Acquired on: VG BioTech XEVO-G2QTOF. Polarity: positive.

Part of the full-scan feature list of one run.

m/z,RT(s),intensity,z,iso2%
505.207,449,2.5e2,-,-
253.215,449,1.4e2,-,-
1120.383,449,1.1e2,-,-
147.072,450,1.1e2,-,-
421.280,450,1.4e2,-,-
163.148,450,1.2e2,-,-
153.123,450,1.2e2,-,-
112.516,450,1.7e2,-,-
182.984,452,1.4e2,-,-
147.927,452,1.4e2,-,-
1006.831,452,1.2e2,-,-
153.128,452,1.9e2,-,-
102.033,452,1.2e2,-,-
111.522,453,3.1e2,-,-
648.231,453,1.4e2,-,-
251.202,453,1.3e2,-,-
1006.815,453,1.2e2,2,-
519.232,453,1.1e2,-,-
139.987,453,2.6e2,-,-
176.091,453,1.5e2,-,-
160.094,453,1.3e2,-,-
527.199,453,1.6e2,-,-
184.988,454,3.4e2,-,-
449.108,454,3.0e2,-,-
224.165,454,1.5e2,-,-
94.043,454,1.5e2,-,-
102.034,454,1.3e2,-,-
528.192,454,1.1e2,-,-
251.137,454,2.8e2,-,-
158.004,454,1.8e2,-,-
355.110,454,1.7e2,-,-
112.519,454,1.6e2,-,-
648.199,454,1.2e2,-,-
153.130,454,1.8e2,-,-
128.952,454,1.2e2,-,-
110.019,455,2.8e2,-,-
186.984,455,1.3e2,-,-
90.504,455,2.7e2,-,-
223.992,455,1.6e2,-,-
186.979,455,1.8e2,-,-
148.060,455,1.6e2,-,-
90.508,455,1.3e2,-,-
197.154,455,1.2e2,-,-
1007.070,455,1.2e2,2,-
185.154,455,1.9e2,-,-
527.182,456,2.0e2,-,-
149.929,456,1.4e2,-,-
188.954,456,1.1e2,-,-
186.957,456,2.0e2,-,-
295.226,456,1.7e2,-,-
131.532,456,1.5e2,-,-
190.956,456,1.4e2,-,-
167.146,456,1.3e2,-,-
141.979,456,1.5e2,-,-
281.252,456,1.3e2,-,-
139.991,457,1.8e2,-,-
147.074,457,1.3e2,-,-
90.505,457,3.0e2,-,-
225.188,457,1.8e2,-,-
113.020,457,1.8e2,-,-
223.986,457,1.5e2,-,-
147.931,457,1.4e2,-,-
141.982,457,1.1e2,-,-
110.021,458,2.6e2,-,-
94.043,458,1.8e2,-,-
269.215,458,1.4e2,-,-
171.150,458,1.1e2,-,-
184.990,458,1.7e2,-,-
156.994,458,1.4e2,-,-
209.155,458,1.2e2,-,-
113.017,459,1.8e2,-,-
224.165,459,1.7e2,-,-
130.967,459,1.2e2,-,-
90.508,459,2.8e2,-,-
169.975,459,1.4e2,-,-
188.954,459,1.4e2,-,-
195.993,459,1.3e2,-,-
449.107,459,2.2e2,-,-
1010.826,459,1.3e2,-,-
131.534,459,1.1e2,-,-
269.209,460,2.4e2,-,-
130.963,460,1.7e2,-,-
648.199,460,1.2e2,-,-
90.505,460,3.5e2,-,-
158.958,460,2.7e2,-,-
186.982,460,2.3e2,-,-
112.518,460,1.9e2,-,-
91.504,460,1.5e2,-,-
186.954,460,1.5e2,-,-
251.204,460,1.4e2,-,-
465.235,461,1.1e2,-,-
494.184,462,4.5e2,-,-
556.262,462,4.4e2,-,-
176.094,462,2.0e2,-,-
608.155,463,2.3e2,-,-
308.612,464,2.8e2,2,-
305.572,464,2.2e2,-,-
200.128,464,1.4e2,-,-
308.109,465,3.9e2,1,-
467.241,465,3.4e2,-,-
